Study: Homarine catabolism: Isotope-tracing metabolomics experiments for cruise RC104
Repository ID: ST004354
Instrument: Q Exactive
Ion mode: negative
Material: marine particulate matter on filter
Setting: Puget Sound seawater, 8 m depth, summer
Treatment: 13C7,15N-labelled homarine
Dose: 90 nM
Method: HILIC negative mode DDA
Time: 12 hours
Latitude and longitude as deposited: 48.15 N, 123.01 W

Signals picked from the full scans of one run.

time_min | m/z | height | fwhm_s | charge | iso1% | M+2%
14.33 | 96.0077 | 1.9e4 | 23 | - | - | -
14.33 | 156.9384 | 1.9e4 | 27 | - | - | -
14.33 | 126.0297 | 1.3e4 | 7 | - | - | -
14.35 | 171.0666 | 7.0e4 | 16 | - | - | -
14.37 | 176.9316 | 5.7e4 | 7 | - | - | -
14.37 | 121.0282 | 2.7e4 | 5 | - | - | -
14.40 | 216.9806 | 3.7e4 | 4 | - | - | -
14.41 | 138.9695 | 6.1e4 | 6 | - | - | -
14.45 | 118.0398 | 6.7e4 | 24 | - | - | -
14.46 | 86.0234 | 8.2e4 | 16 | - | - | -
14.46 | 143.1066 | 7.5e4 | 6 | - | - | -
14.80 | 97.0269 | 7.5e4 | 7 | - | - | -
14.81 | 61.0256 | 8.0e4 | 7 | - | - | -
14.81 | 272.8542 | 6.5e4 | 10 | - | - | -
14.81 | 73.0282 | 5.9e4 | 8 | - | - | -
14.81 | 212.1314 | 5.5e4 | 14 | - | - | -
14.81 | 138.0661 | 5.1e4 | 8 | - | - | -
14.81 | 154.9052 | 4.7e4 | 11 | - | - | -
14.83 | 434.8007 | 5.3e4 | 8 | - | - | -
14.83 | 117.0181 | 4.8e4 | 10 | - | - | -
14.85 | 122.0348 | 8.9e4 | 8 | - | - | -
14.87 | 457.8891 | 3.5e4 | 10 | - | - | -
14.88 | 74.0234 | 6.7e4 | 14 | - | - | -
14.88 | 98.0234 | 5.3e4 | 10 | - | - | -
14.90 | 211.2782 | 4.0e4 | 10 | - | - | -
14.92 | 96.9769 | 8.0e4 | 8 | - | - | -
14.94 | 141.0003 | 7.8e4 | 33 | - | - | -
14.95 | 212.8746 | 4.9e4 | 18 | - | - | -
14.95 | 134.9148 | 2.0e4 | 11 | - | - | -
14.95 | 212.0255 | 1.6e4 | 21 | - | - | -
14.97 | 88.9867 | 9.2e4 | 17 | - | - | -
14.97 | 191.0189 | 4.6e4 | 7 | - | - | -
14.99 | 212.1228 | 1.5e4 | 25 | - | - | -
14.99 | 284.2673 | 1.5e4 | 65 | - | - | -
15.01 | 212.0173 | 3.6e4 | 23 | - | - | -
15.01 | 352.8108 | 2.6e4 | 7 | - | - | -
15.01 | 258.8741 | 1.7e4 | 8 | - | - | -
15.01 | 338.8306 | 1.6e4 | 7 | - | - | -
15.04 | 238.8783 | 3.5e4 | 23 | - | - | -
15.04 | 196.9275 | 2.5e4 | 15 | - | - | -
15.04 | 296.8690 | 2.0e4 | 15 | - | - | -
15.04 | 376.8134 | 1.5e4 | 8 | - | - | -
15.04 | 239.1397 | 1.4e4 | 17 | - | - | -
15.06 | 61.0169 | 7.2e4 | 9 | - | - | -
15.06 | 210.9074 | 5.5e4 | 51 | - | - | -
15.06 | 134.0712 | 2.1e4 | 32 | - | - | -
15.08 | 84.0190 | 1.7e4 | 10 | - | - | -
15.08 | 89.0130 | 1.7e4 | 11 | - | - | -
15.08 | 356.8237 | 1.4e4 | 13 | - | - | -
15.11 | 176.9317 | 5.8e4 | 47 | - | - | -
15.11 | 252.9209 | 4.3e4 | 30 | - | - | -
15.13 | 192.9093 | 1.5e4 | 23 | - | - | -
15.14 | 94.9917 | 5.1e4 | 22 | - | - | -
15.14 | 268.8985 | 3.4e4 | 24 | - | - | -
15.16 | 211.9113 | 4.4e4 | 5 | - | - | -
15.16 | 121.0282 | 2.5e4 | 8 | - | - | -
15.16 | 269.8992 | 1.5e4 | 17 | - | - | -
15.19 | 292.9135 | 1.7e4 | 66 | - | - | -
15.21 | 61.1150 | 6.5e4 | 10 | - | - | -
15.24 | 308.8910 | 1.3e4 | 58 | - | - | -
15.27 | 121.0507 | 8.4e4 | 64 | - | - | -
15.27 | 90.0085 | 5.1e4 | 8 | - | - | -
15.27 | 93.0081 | 5.0e4 | 8 | - | - | -
15.27 | 94.9917 | 3.9e4 | 6 | - | - | -
15.27 | 160.0507 | 3.3e4 | 17 | - | - | -
15.27 | 119.0238 | 3.3e4 | 8 | - | - | -
15.27 | 89.0132 | 3.2e4 | 10 | - | - | -
15.27 | 116.0240 | 2.9e4 | 6 | - | - | -
15.27 | 161.0459 | 2.1e4 | 10 | - | - | -
15.27 | 166.0613 | 2.1e4 | 8 | - | - | -
15.27 | 185.0825 | 1.9e4 | 6 | - | - | -
15.27 | 107.0367 | 1.7e4 | 27 | - | - | -
15.27 | 191.0932 | 1.6e4 | 26 | - | - | -
15.27 | 147.0301 | 1.6e4 | 21 | - | - | -
15.27 | 158.0714 | 1.5e4 | 15 | - | - | -
15.27 | 96.9104 | 1.5e4 | 19 | - | - | -
15.27 | 203.0930 | 1.3e4 | 48 | - | - | -
15.27 | 122.0711 | 1.2e4 | 13 | - | - | -
15.27 | 174.0775 | 1.2e4 | 5 | - | - | -
15.29 | 134.8640 | 1.4e4 | 32 | - | - | -
15.29 | 158.0462 | 1.3e4 | 16 | - | - | -
15.29 | 132.0192 | 1.2e4 | 24 | - | - | -
15.31 | 234.9227 | 3.0e4 | 45 | - | - | -
15.31 | 254.9183 | 2.0e4 | 36 | - | - | -
15.35 | 61.0009 | 7.4e4 | 5 | - | - | -
15.37 | 141.0002 | 6.2e4 | 21 | - | - | -
15.37 | 166.0534 | 4.3e4 | 137 | - | - | -
15.37 | 154.0863 | 1.3e4 | 43 | - | - | -
15.37 | 200.0933 | 1.3e4 | 24 | - | - | -
15.39 | 121.0283 | 2.8e4 | 13 | - | - | -
15.41 | 137.9397 | 4.0e4 | 18 | - | - | -
15.41 | 105.9346 | 1.4e4 | 50 | - | - | -
15.41 | 160.9533 | 1.4e4 | 24 | - | - | -
15.44 | 61.0008 | 8.8e4 | 7 | - | - | -
15.44 | 61.1149 | 6.8e4 | 5 | - | - | -
15.44 | 276.8797 | 1.6e4 | 19 | - | - | -
15.46 | 211.2790 | 4.2e4 | 14 | - | - | -
15.46 | 67.0288 | 1.4e4 | 23 | - | - | -
15.48 | 131.0351 | 6.7e4 | 15 | - | - | -
15.48 | 96.9761 | 3.6e4 | 21 | - | - | -
15.48 | 96.9103 | 1.6e4 | 12 | - | - | -
15.48 | 192.5123 | 1.3e4 | 16 | - | - | -
15.51 | 121.0282 | 2.8e4 | 6 | - | - | -
15.53 | 109.0758 | 1.9e4 | 44 | - | - | -
15.53 | 237.1239 | 1.8e4 | 157 | - | - | -
15.54 | 61.1148 | 6.7e4 | 6 | - | - | -
15.54 | 212.2383 | 1.6e4 | 11 | - | - | -
15.57 | 211.9109 | 4.3e4 | 6 | - | - | -
15.57 | 146.0542 | 1.5e4 | 20 | - | - | -
15.57 | 221.1539 | 1.3e4 | 30 | - | - | -
15.59 | 61.0014 | 5.6e4 | 7 | - | - | -
15.59 | 198.0779 | 2.2e4 | 26 | - | - | -
15.59 | 386.0331 | 2.1e4 | 19 | - | - | -
15.59 | 222.9142 | 1.3e4 | 13 | - | - | -
15.60 | 151.0503 | 1.3e4 | 13 | - | - | -
15.63 | 155.9993 | 2.5e4 | 26 | - | - | -
15.63 | 121.0282 | 2.2e4 | 8 | - | - | -
15.65 | 125.0708 | 1.5e4 | 37 | - | - | -
15.68 | 160.9532 | 1.5e4 | 127 | - | - | -
15.68 | 158.9553 | 1.3e4 | 115 | - | - | -
15.70 | 228.0883 | 1.4e4 | 45 | - | - | -
15.73 | 194.9298 | 5.9e4 | 12 | - | - | -
15.73 | 96.9761 | 3.8e4 | 198 | - | - | -
15.74 | 201.0773 | 1.6e4 | 29 | - | - | -
15.74 | 200.0933 | 1.5e4 | 14 | - | - | -
15.78 | 212.0940 | 7.1e4 | 8 | - | - | -
15.78 | 96.9104 | 1.7e4 | 21 | - | - | -
15.78 | 157.0107 | 1.6e4 | 13 | - | - | -
15.78 | 122.0711 | 1.4e4 | 37 | - | - | -
15.80 | 61.1150 | 7.1e4 | 21 | - | - | -
15.83 | 98.9477 | 2.3e4 | 60 | - | - | -
15.83 | 263.9115 | 1.3e4 | 26 | - | - | -
15.85 | 274.9090 | 1.7e4 | 33 | - | - | -
15.88 | 61.0165 | 5.0e4 | 12 | - | - | -
15.88 | 235.1209 | 1.9e4 | 151 | - | - | -
15.88 | 185.0824 | 1.9e4 | 64 | - | - | -
15.88 | 100.0026 | 1.8e4 | 24 | - | - | -
15.88 | 69.0081 | 1.8e4 | 11 | - | - | -
15.88 | 115.0500 | 1.6e4 | 45 | - | - | -
15.88 | 158.0713 | 1.5e4 | 12 | - | - | -
15.88 | 147.0301 | 1.3e4 | 21 | - | - | -
15.88 | 179.0565 | 1.2e4 | 23 | - | - | -
15.88 | 141.0657 | 1.2e4 | 14 | - | - | -
15.88 | 300.9236 | 1.2e4 | 30 | - | - | -
15.90 | 161.0459 | 2.7e4 | 14 | - | - | -
15.90 | 107.0367 | 1.6e4 | 7 | - | - | -
15.90 | 158.0350 | 1.5e4 | 8 | - | - | -
15.92 | 131.0351 | 6.6e4 | 10 | - | - | -
15.92 | 156.0556 | 1.6e4 | 48 | - | - | -
15.92 | 211.0664 | 1.2e4 | 16 | - | - | -
15.94 | 80.9155 | 4.1e4 | 100 | - | - | -
15.96 | 212.8765 | 2.1e4 | 10 | - | - | -
15.96 | 61.0257 | 1.2e4 | 7 | - | - | -
15.98 | 135.9815 | 2.4e4 | 31 | - | - | -
15.98 | 262.9014 | 1.4e4 | 11 | - | - | -
16.00 | 61.0167 | 7.0e4 | 7 | - | - | -
16.00 | 150.9584 | 3.7e4 | 63 | - | - | -
16.00 | 121.0282 | 3.4e4 | 10 | - | - | -
16.00 | 271.9003 | 1.6e4 | 30 | - | - | -
16.02 | 160.0619 | 1.3e4 | 25 | - | - | -
16.05 | 212.0251 | 1.4e4 | 88 | - | - | -
16.07 | 208.9491 | 3.4e4 | 47 | - | - | -
16.07 | 138.9360 | 1.7e4 | 9 | - | - | -
16.07 | 314.8808 | 1.4e4 | 56 | - | - | -
16.11 | 61.1150 | 6.4e4 | 5 | - | - | -
16.11 | 212.8742 | 3.7e4 | 14 | - | - | -
16.11 | 211.2782 | 3.6e4 | 6 | - | - | -
16.13 | 75.0074 | 6.5e4 | 177 | - | - | -
16.13 | 188.9535 | 3.3e4 | 56 | - | - | -
16.13 | 121.0282 | 3.1e4 | 12 | - | - | -
16.13 | 212.0186 | 2.6e4 | 14 | - | - | -
16.13 | 132.0191 | 1.3e4 | 10 | - | - | -
16.15 | 61.0167 | 6.3e4 | 17 | - | - | -
16.15 | 66.0084 | 4.4e4 | 14 | - | - | -
16.15 | 67.0288 | 1.9e4 | 13 | - | - | -
16.15 | 154.0611 | 1.6e4 | 34 | - | - | -
16.17 | 94.9917 | 8.3e4 | 62 | - | - | -
16.17 | 256.2359 | 2.3e4 | 35 | - | - | -
16.20 | 61.0022 | 1.7e4 | 26 | - | - | -
16.20 | 191.0566 | 1.5e4 | 72 | - | - | -
16.20 | 322.9182 | 1.4e4 | 18 | - | - | -
16.20 | 63.9912 | 1.3e4 | 16 | - | - | -
16.20 | 141.0293 | 1.2e4 | 16 | - | - | -
16.20 | 211.0664 | 1.2e4 | 16 | - | - | -
16.20 | 203.0930 | 1.2e4 | 11 | - | - | -
16.22 | 104.0241 | 1.8e4 | 54 | - | - | -
16.22 | 76.9867 | 1.7e4 | 12 | - | - | -
16.22 | 79.0288 | 1.2e4 | 7 | - | - | -
16.24 | 253.9023 | 1.6e4 | 16 | - | - | -
16.26 | 131.0351 | 8.9e4 | 14 | - | - | -
16.26 | 90.0084 | 3.7e4 | 13 | - | - | -
16.26 | 160.0506 | 3.7e4 | 13 | - | - | -
16.26 | 146.0349 | 2.7e4 | 55 | - | - | -
16.26 | 191.0931 | 1.9e4 | 12 | - | - | -
16.26 | 158.0461 | 1.8e4 | 50 | - | - | -
16.26 | 116.0340 | 1.6e4 | 89 | - | - | -
16.26 | 142.0399 | 1.6e4 | 32 | - | - | -
16.26 | 200.0933 | 1.6e4 | 30 | - | - | -
16.26 | 193.0723 | 1.6e4 | 8 | - | - | -
16.26 | 95.0601 | 1.5e4 | 16 | - | - | -
16.26 | 122.0711 | 1.4e4 | 12 | - | - | -
16.26 | 179.0566 | 1.3e4 | 16 | - | - | -
16.26 | 225.0886 | 1.2e4 | 9 | - | - | -
16.26 | 158.0714 | 1.2e4 | 12 | - | - | -
16.29 | 261.9129 | 2.0e4 | 36 | - | - | -
16.29 | 161.0822 | 1.7e4 | 27 | - | - | -
16.29 | 264.9105 | 1.3e4 | 44 | - | - | -
16.29 | 118.0033 | 1.3e4 | 12 | - | - | -
16.31 | 206.1622 | 1.5e4 | 36 | - | - | -
16.31 | 114.9328 | 1.3e4 | 31 | - | - | -
16.31 | 300.9237 | 1.2e4 | 17 | - | - | -
16.33 | 262.9013 | 2.0e4 | 15 | - | - | -
16.33 | 250.9219 | 1.8e4 | 18 | - | - | -
16.33 | 274.9445 | 1.4e4 | 47 | - | - | -
16.35 | 212.0167 | 3.3e4 | 20 | - | - | -
16.35 | 61.0047 | 1.4e4 | 37 | - | - | -
16.37 | 121.0282 | 2.3e4 | 13 | - | - | -
16.37 | 194.9051 | 1.6e4 | 31 | - | - | -
16.37 | 125.8983 | 1.4e4 | 26 | - | - | -
16.37 | 273.9248 | 1.3e4 | 28 | - | - | -
16.41 | 131.0351 | 4.8e4 | 6 | - | - | -
16.41 | 211.2786 | 4.2e4 | 8 | - | - | -
16.41 | 157.0106 | 1.5e4 | 13 | - | - | -
16.44 | 90.9322 | 1.4e4 | 84 | - | - | -
16.44 | 199.9563 | 1.2e4 | 21 | - | - | -
16.46 | 232.9238 | 1.6e4 | 22 | - | - | -
16.46 | 274.9216 | 1.3e4 | 71 | - | - | -
16.46 | 146.0542 | 1.2e4 | 9 | - | - | -
16.48 | 121.0282 | 3.0e4 | 20 | - | - | -
16.52 | 304.8860 | 1.5e4 | 39 | - | - | -
16.54 | 61.0014 | 2.1e4 | 19 | - | - | -
16.54 | 241.9229 | 1.8e4 | 13 | - | - | -
16.54 | 212.9274 | 1.5e4 | 10 | - | - | -
16.56 | 171.1381 | 1.5e4 | 102 | - | - | -
16.58 | 61.0166 | 7.8e4 | 5 | - | - | -
16.58 | 76.9967 | 1.5e4 | 56 | - | - | -
16.61 | 63.9912 | 1.2e4 | 16 | - | - | -
16.63 | 211.2790 | 3.7e4 | 16 | - | - | -
16.63 | 207.9524 | 3.6e4 | 192 | - | - | -
16.63 | 290.9220 | 1.8e4 | 74 | - | - | -
16.63 | 184.0065 | 1.5e4 | 131 | - | - | -
16.65 | 61.1150 | 8.2e4 | 20 | - | - | -
16.65 | 212.2364 | 3.6e4 | 8 | - | - | -
16.65 | 326.8750 | 1.3e4 | 10 | - | - | -
16.67 | 66.0084 | 5.5e4 | 7 | - | - | -
16.67 | 179.0565 | 2.0e4 | 8 | - | - | -
16.67 | 200.9529 | 1.6e4 | 45 | - | - | -
16.67 | 157.0106 | 1.2e4 | 23 | - | - | -
16.71 | 143.9145 | 4.7e4 | 47 | - | - | -
16.71 | 99.9245 | 4.4e4 | 98 | - | - | -
16.71 | 165.0183 | 2.0e4 | 12 | - | - | -
16.74 | 61.0163 | 5.1e4 | 8 | - | - | -
16.74 | 212.0185 | 2.8e4 | 14 | - | - | -
16.74 | 314.8808 | 1.8e4 | 65 | - | - | -
16.76 | 209.0086 | 2.6e4 | 22 | - | - | -
16.76 | 132.0191 | 1.7e4 | 39 | - | - | -
16.76 | 194.9692 | 1.4e4 | 52 | - | - | -
16.76 | 188.0569 | 1.2e4 | 23 | - | - | -
16.78 | 141.0003 | 6.4e4 | 113 | - | - | -
16.78 | 161.0458 | 3.6e4 | 23 | - | - | -
16.78 | 198.0778 | 3.1e4 | 40 | - | - | -
16.78 | 162.0775 | 1.9e4 | 52 | - | - | -
16.78 | 183.0667 | 1.8e4 | 18 | - | - | -
16.78 | 94.0397 | 1.4e4 | 43 | - | - | -
16.78 | 61.0029 | 1.3e4 | 37 | - | - | -
16.80 | 212.1326 | 2.7e4 | 19 | - | - | -
16.80 | 131.0814 | 1.9e4 | 22 | - | - | -
16.80 | 296.8973 | 1.3e4 | 22 | - | - | -
16.80 | 254.9123 | 1.2e4 | 23 | - | - | -
16.82 | 61.1150 | 7.2e4 | 9 | - | - | -
16.82 | 211.2791 | 4.0e4 | 9 | - | - | -
16.85 | 322.9181 | 1.4e4 | 20 | - | - | -
16.85 | 250.9217 | 1.3e4 | 22 | - | - | -
16.87 | 264.4119 | 1.7e4 | 15 | - | - | -
16.89 | 150.9583 | 4.4e4 | 84 | - | - | -
16.91 | 117.9274 | 2.4e4 | 34 | - | - | -
16.91 | 178.0613 | 2.0e4 | 13 | - | - | -
16.91 | 154.0611 | 2.0e4 | 17 | - | - | -
16.91 | 82.0478 | 1.2e4 | 31 | - | - | -
16.91 | 172.0506 | 1.2e4 | 22 | - | - | -
16.94 | 118.0034 | 1.8e4 | 20 | - | - | -
16.94 | 174.0775 | 1.6e4 | 23 | - | - | -
16.94 | 97.0030 | 1.5e4 | 18 | - | - | -
16.94 | 149.0539 | 1.4e4 | 25 | - | - | -
16.95 | 93.0081 | 6.7e4 | 10 | - | - | -
16.95 | 149.0458 | 5.1e4 | 17 | - | - | -
16.95 | 96.0554 | 4.1e4 | 62 | - | - | -
16.95 | 134.0711 | 3.2e4 | 24 | - | - | -
16.95 | 120.0190 | 2.5e4 | 13 | - | - | -
16.95 | 271.9003 | 2.0e4 | 48 | - | - | -
16.95 | 284.2673 | 1.7e4 | 32 | - | - | -
16.95 | 210.0777 | 1.6e4 | 32 | - | - | -
16.95 | 122.0711 | 1.5e4 | 32 | - | - | -
16.95 | 222.9142 | 1.2e4 | 53 | - | - | -
16.97 | 159.0666 | 8.2e4 | 32 | - | - | -
16.97 | 66.0084 | 7.4e4 | 12 | - | - | -
16.97 | 61.1150 | 6.9e4 | 12 | - | - | -
16.97 | 189.0773 | 5.5e4 | 23 | - | - | -
16.97 | 137.0457 | 2.7e4 | 13 | - | - | -
16.97 | 184.0620 | 2.6e4 | 31 | - | - | -
16.97 | 185.0824 | 2.1e4 | 45 | - | - | -
16.97 | 156.0556 | 2.1e4 | 20 | - | - | -
16.97 | 119.0602 | 2.0e4 | 24 | - | - | -
16.97 | 200.0933 | 2.0e4 | 15 | - | - | -
16.97 | 67.0288 | 1.8e4 | 26 | - | - | -
16.97 | 116.0340 | 1.8e4 | 39 | - | - | -
16.97 | 147.0301 | 1.7e4 | 27 | - | - | -
16.97 | 159.0301 | 1.6e4 | 16 | - | - | -
16.97 | 114.9328 | 1.5e4 | 36 | - | - | -
16.97 | 158.0713 | 1.5e4 | 66 | - | - | -
16.97 | 176.0568 | 1.5e4 | 17 | - | - | -
16.97 | 125.0707 | 1.5e4 | 21 | - | - | -
16.97 | 93.0444 | 1.4e4 | 45 | - | - | -
16.97 | 143.0352 | 1.3e4 | 23 | - | - | -
16.97 | 220.9439 | 1.3e4 | 6 | - | - | -
16.97 | 148.0617 | 1.3e4 | 9 | - | - | -
16.97 | 123.0300 | 1.2e4 | 30 | - | - | -
16.97 | 92.9999 | 1.2e4 | 6 | - | - | -
17.00 | 200.0569 | 1.5e4 | 17 | - | - | -
17.00 | 254.9123 | 1.2e4 | 8 | - | - | -
17.00 | 273.9248 | 1.2e4 | 27 | - | - | -
17.02 | 61.0173 | 4.6e4 | 7 | - | - | -
17.02 | 121.0282 | 3.3e4 | 8 | - | - | -
17.02 | 194.9051 | 1.9e4 | 40 | - | - | -
17.02 | 141.0294 | 1.5e4 | 28 | - | - | -
17.02 | 134.9849 | 1.2e4 | 93 | - | - | -
17.02 | 61.0034 | 1.2e4 | 24 | - | - | -
17.04 | 264.9103 | 1.8e4 | 24 | - | - | -
17.04 | 232.9236 | 1.2e4 | 15 | - | - | -
17.06 | 151.0502 | 1.9e4 | 45 | - | - | -
17.06 | 126.0297 | 1.6e4 | 43 | - | - | -
17.06 | 211.0664 | 1.2e4 | 35 | - | - | -
17.11 | 141.9652 | 2.3e4 | 11 | - | - | -
17.11 | 298.9030 | 1.4e4 | 19 | - | - | -
17.11 | 220.9159 | 1.3e4 | 19 | - | - | -
17.11 | 203.0569 | 1.3e4 | 14 | - | - | -
17.16 | 263.9114 | 2.7e4 | 7 | - | - | -
17.16 | 61.0130 | 2.1e4 | 11 | - | - | -
17.16 | 99.0551 | 1.2e4 | 33 | - | - | -
17.16 | 122.0234 | 1.2e4 | 19 | - | - | -
17.18 | 212.2364 | 4.4e4 | 10 | - | - | -
17.18 | 221.1540 | 1.5e4 | 16 | - | - | -
17.20 | 296.8976 | 1.5e4 | 24 | - | - | -
17.20 | 117.0445 | 1.3e4 | 40 | - | - | -
17.20 | 121.0031 | 1.2e4 | 52 | - | - | -
17.23 | 327.8739 | 1.5e4 | 22 | - | - | -
17.23 | 245.9133 | 1.3e4 | 9 | - | - | -
17.23 | 71.0125 | 1.2e4 | 33 | - | - | -
17.25 | 212.0172 | 3.4e4 | 61 | - | - | -
17.25 | 76.9967 | 1.7e4 | 15 | - | - | -
17.25 | 267.9023 | 1.6e4 | 14 | - | - | -
17.27 | 94.0285 | 3.2e4 | 38 | - | - | -
17.27 | 115.0288 | 1.6e4 | 34 | - | - | -
17.30 | 157.0510 | 9.2e4 | 5 | - | - | -
17.30 | 112.9360 | 7.8e4 | 24 | - | - | -
17.30 | 186.0777 | 6.0e4 | 12 | - | - | -
17.30 | 137.0345 | 5.6e4 | 24 | - | - | -
17.30 | 146.0712 | 3.8e4 | 69 | - | - | -
17.30 | 191.0566 | 2.7e4 | 22 | - | - | -
17.30 | 228.0883 | 2.6e4 | 9 | - | - | -
17.30 | 104.0241 | 2.4e4 | 13 | - | - | -
17.30 | 135.0664 | 2.4e4 | 69 | - | - | -
17.30 | 158.0461 | 2.3e4 | 45 | - | - | -
17.30 | 179.0565 | 1.9e4 | 26 | - | - | -
17.30 | 176.0456 | 1.8e4 | 16 | - | - | -
17.30 | 205.0726 | 1.7e4 | 33 | - | - | -
17.30 | 203.0930 | 1.6e4 | 53 | - | - | -
17.30 | 176.0820 | 1.6e4 | 22 | - | - | -
17.30 | 92.9660 | 1.5e4 | 68 | - | - | -
17.30 | 115.0136 | 1.4e4 | 13 | - | - | -
17.30 | 250.9627 | 1.3e4 | 19 | - | - | -
17.30 | 126.0184 | 1.3e4 | 14 | - | - | -
17.32 | 121.0281 | 2.7e4 | 16 | - | - | -
17.32 | 95.0601 | 1.9e4 | 5 | - | - | -
17.32 | 230.9541 | 1.2e4 | 27 | - | - | -
17.34 | 212.1324 | 2.8e4 | 12 | - | - | -
17.34 | 242.4231 | 1.5e4 | 48 | - | - | -
17.36 | 152.9165 | 6.3e4 | 5 | - | - | -
17.36 | 254.9125 | 1.5e4 | 33 | - | - | -
17.36 | 165.0183 | 1.5e4 | 27 | - | - | -
17.38 | 61.0043 | 1.3e4 | 19 | - | - | -
17.38 | 306.8995 | 1.2e4 | 17 | - | - | -
17.40 | 61.1150 | 8.6e4 | 15 | - | - | -
17.40 | 211.2788 | 4.8e4 | 16 | - | - | -
17.40 | 212.8741 | 4.5e4 | 33 | - | - | -
17.42 | 274.9090 | 2.7e4 | 25 | - | - | -
17.45 | 175.0616 | 5.1e4 | 17 | - | - | -
17.45 | 142.0399 | 1.8e4 | 8 | - | - | -
17.45 | 61.0133 | 1.6e4 | 24 | - | - | -
17.45 | 225.0886 | 1.5e4 | 78 | - | - | -
17.47 | 144.0556 | 4.2e4 | 16 | - | - | -
17.47 | 61.0361 | 2.9e4 | 30 | - | - | -
17.47 | 88.0027 | 1.8e4 | 22 | - | - | -
17.47 | 212.0252 | 1.7e4 | 38 | - | - | -
17.47 | 135.0188 | 1.6e4 | 13 | - | - | -
17.49 | 252.9208 | 1.6e4 | 14 | - | - | -
17.49 | 138.9132 | 1.5e4 | 136 | - | - | -
17.49 | 253.9022 | 1.3e4 | 21 | - | - | -
17.51 | 61.1147 | 7.0e4 | 10 | - | - | -
17.51 | 214.9330 | 3.4e4 | 153 | - | - | -
